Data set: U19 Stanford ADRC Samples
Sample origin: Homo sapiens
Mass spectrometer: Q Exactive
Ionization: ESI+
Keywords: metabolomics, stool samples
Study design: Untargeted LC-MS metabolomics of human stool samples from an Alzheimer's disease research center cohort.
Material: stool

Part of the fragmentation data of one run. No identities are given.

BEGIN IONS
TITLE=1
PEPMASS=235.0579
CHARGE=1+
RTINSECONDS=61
81.0451 2
86.0966 2
90.9767 2
95.0492 2
101.0598 2
109.0649 2
111.0806 1
135.0555 2
153.0913 2
155.1066 3
177.0549 1
199.0971 1
217.0611 2
235.0579 100
END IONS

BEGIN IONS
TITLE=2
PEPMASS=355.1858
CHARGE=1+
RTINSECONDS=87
55.0546 6
56.0150 5
60.9872 5
70.0480 5
70.0655 7
90.9767 11
101.0600 5
108.9282 5
111.0437 7
141.0916 6
220.9346 6
255.1342 13
338.1235 6
355.1855 100
END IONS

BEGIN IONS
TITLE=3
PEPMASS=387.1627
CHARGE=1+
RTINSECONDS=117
56.9940 1
66.0689 1
70.0654 4
72.0811 2
86.0964 3
89.0597 2
112.0868 2
203.0530 3
207.0990 3
250.1237 2
326.2900 2
337.8094 2
348.0128 2
387.1627 100
END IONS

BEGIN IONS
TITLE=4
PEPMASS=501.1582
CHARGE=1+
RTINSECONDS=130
55.9508 4
70.0656 11
75.9930 4
84.0810 9
86.0967 13
116.0706 6
125.1558 4
197.7661 5
213.2487 5
226.8193 5
317.0833 7
362.9713 5
451.5033 5
501.1579 100
END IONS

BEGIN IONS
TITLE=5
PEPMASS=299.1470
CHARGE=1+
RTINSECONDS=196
81.0701 19
89.0598 29
95.0492 20
95.0856 22
101.0599 26
107.0493 31
107.0858 21
111.0807 19
123.0807 18
130.0658 22
183.1021 18
198.1286 20
265.1441 34
299.1470 100
END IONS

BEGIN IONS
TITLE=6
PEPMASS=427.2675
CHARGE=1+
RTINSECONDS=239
81.0701 5
93.0700 6
99.0441 6
107.0857 7
109.1015 6
121.1017 4
131.0860 4
133.1015 4
136.1126 6
145.1017 5
149.0961 4
259.1808 4
359.0764 4
427.2672 100
END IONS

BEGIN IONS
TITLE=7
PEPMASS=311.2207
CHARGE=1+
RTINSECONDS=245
71.0495 12
81.0701 19
95.0857 12
107.0857 20
109.1014 15
119.0858 13
121.1015 14
123.0806 17
125.0963 17
127.1121 15
155.1068 13
275.2008 16
293.2115 14
311.2197 100
END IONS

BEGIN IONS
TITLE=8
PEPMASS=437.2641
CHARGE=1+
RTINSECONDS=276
81.0701 13
87.0443 10
95.0858 11
99.0807 7
107.0857 9
109.1014 9
135.1170 9
145.1015 7
147.1169 10
309.2574 10
327.2682 12
328.2717 9
345.2802 7
437.2637 100
END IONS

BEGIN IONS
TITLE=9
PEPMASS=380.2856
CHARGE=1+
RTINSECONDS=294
61.0513 6
90.9768 6
95.0486 6
107.0857 6
109.1014 8
123.0549 7
151.0967 9
177.0588 5
193.7691 5
267.8564 5
293.8237 5
320.8507 6
361.2358 6
380.2861 100
END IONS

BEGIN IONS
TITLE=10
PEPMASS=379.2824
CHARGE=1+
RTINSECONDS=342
57.0704 5
69.0704 4
71.0859 8
81.0701 7
85.1016 5
89.0598 7
90.9768 8
91.0541 4
95.0857 10
107.0857 4
107.9669 4
121.1014 5
339.1919 6
379.2824 100
END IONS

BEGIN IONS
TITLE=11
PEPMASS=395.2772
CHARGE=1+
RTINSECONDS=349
57.0704 6
81.0337 6
81.0702 9
89.0601 6
91.8905 5
95.0856 5
109.1015 10
114.0916 7
114.1280 6
213.9762 6
317.2480 10
329.2064 12
387.7150 5
395.2770 100
END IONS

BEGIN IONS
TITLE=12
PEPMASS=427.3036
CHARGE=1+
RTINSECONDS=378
81.0700 7
85.0285 11
89.0599 7
91.8905 11
91.8929 8
95.0857 8
127.0506 12
165.0911 16
256.2642 8
280.9167 7
324.3271 11
342.8604 7
361.2719 11
427.3035 100
END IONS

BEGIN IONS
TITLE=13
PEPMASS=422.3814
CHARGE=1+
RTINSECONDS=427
57.0704 5
69.0702 5
80.9481 5
89.0597 15
93.0703 4
95.0855 6
97.0649 5
131.0498 5
133.0860 10
195.1239 7
209.7554 5
239.1493 13
387.3262 7
422.3780 100
END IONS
